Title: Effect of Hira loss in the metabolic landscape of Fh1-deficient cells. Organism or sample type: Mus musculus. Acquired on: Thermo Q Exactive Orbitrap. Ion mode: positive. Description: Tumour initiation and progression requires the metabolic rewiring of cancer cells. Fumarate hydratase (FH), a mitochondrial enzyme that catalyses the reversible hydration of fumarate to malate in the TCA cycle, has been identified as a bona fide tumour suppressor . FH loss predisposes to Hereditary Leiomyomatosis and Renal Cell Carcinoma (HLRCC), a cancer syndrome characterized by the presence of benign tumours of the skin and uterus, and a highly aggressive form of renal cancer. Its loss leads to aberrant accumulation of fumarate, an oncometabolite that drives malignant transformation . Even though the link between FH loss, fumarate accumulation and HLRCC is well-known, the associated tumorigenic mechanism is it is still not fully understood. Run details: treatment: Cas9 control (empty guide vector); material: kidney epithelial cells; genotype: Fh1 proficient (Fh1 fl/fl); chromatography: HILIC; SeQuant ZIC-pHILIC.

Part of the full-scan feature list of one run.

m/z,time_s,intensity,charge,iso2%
618.449,852,8.2e5,-,-
332.005,852,5.6e5,-,-
714.891,852,2.7e5,-,-
114.091,853,1.2e6,-,-
98.983,853,4.7e5,-,-
708.365,853,3.4e5,-,-
383.217,854,2.1e6,-,-
313.175,854,6.4e5,-,-
213.094,856,1.4e6,-,-
486.280,856,2.3e5,-,-
145.097,857,2.4e5,-,-
142.948,858,3.0e5,-,-
212.062,858,2.8e5,-,-
88.076,859,1.8e6,-,-
414.259,859,4.3e5,-,-
212.075,859,4.2e5,-,-
824.093,859,3.2e5,-,-
157.170,860,9.9e5,-,-
831.112,860,2.4e5,-,-
706.510,863,6.4e5,-,-
79.021,866,2.4e6,-,-
276.195,866,1.2e6,-,-
223.096,866,2.7e5,-,-
88.076,869,1.7e6,-,-
212.117,869,2.9e5,-,-
227.139,869,2.3e5,-,-
212.068,869,2.2e5,-,-
714.640,870,4.5e5,-,-
405.199,871,4.6e5,-,-
714.889,872,2.3e5,-,-
714.976,873,4.1e5,-,-
212.127,874,2.8e5,-,-
709.790,874,2.8e5,-,-
708.509,874,2.8e5,-,-
212.059,874,2.6e5,-,-
190.050,874,2.3e5,-,-
618.448,876,5.2e5,-,-
714.723,876,4.7e5,-,-
316.161,877,3.4e5,-,-
823.593,877,2.8e5,3,-
258.153,877,2.6e5,-,-
98.983,878,6.7e5,-,-
128.082,878,3.0e5,-,-
779.334,878,2.3e5,-,-
114.091,879,1.5e6,-,-
74.060,879,1.2e6,-,-
120.065,879,1.0e6,-,-
129.102,879,7.9e5,-,-
425.177,879,5.5e5,-,-
100.076,879,5.5e5,-,-
102.091,879,4.1e5,-,-
109.076,879,3.9e5,-,-
126.102,879,3.0e5,-,-
99.055,879,2.9e5,-,-
100.039,879,2.4e5,-,-
87.055,879,2.3e5,-,-
84.081,880,1.0e6,-,-
399.144,880,7.7e5,-,-
89.107,880,6.9e5,-,-
300.194,880,5.7e5,-,-
72.081,880,5.5e5,-,-
120.102,880,5.0e5,-,-
395.160,880,4.1e5,-,-
618.574,880,3.2e5,-,-
148.110,880,2.5e5,-,-
823.424,880,2.4e5,-,-
779.515,880,2.4e5,-,-
151.050,880,2.3e5,-,-
169.094,881,3.7e5,-,-
340.189,881,2.8e5,-,-
230.634,881,2.4e5,-,-
779.423,883,2.4e5,-,-
129.102,884,7.9e5,-,-
705.794,884,4.2e5,-,-
98.983,884,3.9e5,-,-
149.117,884,3.2e5,-,-
180.159,884,2.6e5,-,-
285.147,884,2.6e5,-,-
446.167,885,2.2e5,-,-
714.723,886,4.7e5,-,-
377.941,886,3.9e5,-,-
621.442,886,2.9e5,-,-
559.157,886,2.8e5,-,-
270.148,887,1.4e6,-,-
187.127,887,3.4e5,-,-
299.162,887,3.0e5,-,-
212.071,887,2.2e5,-,-
212.078,888,5.4e5,-,-
212.063,888,3.0e5,-,-
88.076,890,2.0e6,-,-
382.200,890,1.0e6,-,-
823.759,890,3.3e5,-,-
143.081,891,2.3e6,-,-
315.158,891,2.2e6,-,-
193.143,891,7.8e5,-,-
128.070,891,6.8e5,-,-
332.999,891,6.5e5,-,-
212.112,891,5.7e5,-,-
144.065,891,5.7e5,-,-
156.138,891,3.5e5,-,-
198.113,891,2.5e5,-,-
336.180,891,2.5e5,-,-
212.177,891,2.4e5,-,-
289.139,891,2.4e5,-,-
291.640,892,3.5e5,-,-
212.115,893,3.8e5,-,-
396.168,894,2.5e5,-,-
212.060,894,2.5e5,-,-
212.072,894,2.2e5,-,-
213.094,895,1.6e6,-,-
243.137,895,3.8e5,-,-
265.166,895,2.2e5,-,-
578.273,897,3.2e5,-,-
221.138,897,2.5e5,-,-
709.645,897,2.3e5,-,-
117.066,898,3.5e5,-,-
212.127,898,2.6e5,-,-
175.110,899,8.8e5,-,-
175.108,899,4.0e5,-,-
212.066,899,2.4e5,-,-
169.097,899,2.2e5,-,-
432.279,899,2.2e5,-,-
88.076,900,2.3e6,-,-
197.101,900,3.4e5,-,-
368.196,900,2.7e5,-,-
102.128,901,1.5e6,-,-
130.097,901,1.1e6,-,-
158.092,901,7.5e5,-,-
149.071,901,3.8e5,-,-
597.293,901,3.5e5,-,-
706.652,901,2.6e5,-,-
110.060,901,2.2e5,-,-
176.116,902,2.7e6,1,-
714.723,902,3.6e5,-,-
155.081,902,2.4e5,-,-
252.664,902,2.3e5,-,-
88.076,904,2.1e6,-,-
116.071,904,1.1e6,-,-
175.113,904,9.9e5,-,-
279.159,904,8.4e5,-,-
175.129,904,5.5e5,-,-
70.065,904,4.2e5,-,-
212.115,904,3.4e5,-,-
360.047,904,3.4e5,-,-
105.066,905,2.2e5,-,-
252.163,906,1.1e6,-,-
98.984,907,6.5e5,-,-
823.759,907,3.3e5,-,-
708.367,907,2.4e5,-,-
709.932,908,6.4e5,-,-
828.255,908,3.9e5,-,-
621.192,908,2.4e5,-,-
225.134,908,2.2e5,-,-
779.699,908,2.2e5,-,-
180.159,909,2.5e5,-,-
189.134,911,1.8e6,-,-
79.021,912,2.6e6,-,-
212.112,912,4.7e5,-,-
374.062,912,4.6e5,-,-
827.919,912,2.5e5,-,-
112.076,913,2.5e5,-,-
336.147,913,2.4e5,-,-
618.322,915,4.3e5,-,-
127.098,918,3.9e5,-,-
124.087,919,2.5e6,1,-
212.126,919,2.4e5,-,-
212.058,919,2.2e5,-,-
143.081,920,1.7e6,-,-
621.443,920,3.3e5,-,-
621.693,920,3.3e5,-,-
253.179,920,2.8e5,-,-
212.130,920,2.8e5,-,-
151.050,920,2.3e5,-,-
710.219,921,3.6e5,-,-
348.028,921,3.4e5,-,-
621.317,922,3.9e5,-,-
309.094,922,2.8e5,-,-
212.117,922,2.5e5,-,-
148.060,923,3.4e5,-,-
212.061,923,3.0e5,-,-
710.506,923,2.7e5,-,-
124.087,925,2.4e6,-,-
88.076,925,1.8e6,-,-
823.592,925,3.2e5,-,-
316.161,925,2.9e5,-,-
180.086,925,2.5e5,-,-
705.937,926,4.6e5,-,-
353.206,926,4.0e5,-,-
828.422,928,2.6e5,-,-
169.097,930,2.6e5,-,-
88.076,933,2.5e6,-,-
141.066,933,5.3e5,-,-
246.133,933,2.6e5,-,-
213.094,935,1.4e6,-,-
621.567,937,2.4e5,-,-
88.076,939,2.2e6,-,-
709.789,939,4.3e5,-,-
828.422,939,2.3e5,-,-
236.112,941,2.5e5,-,-
187.097,941,2.2e5,-,-
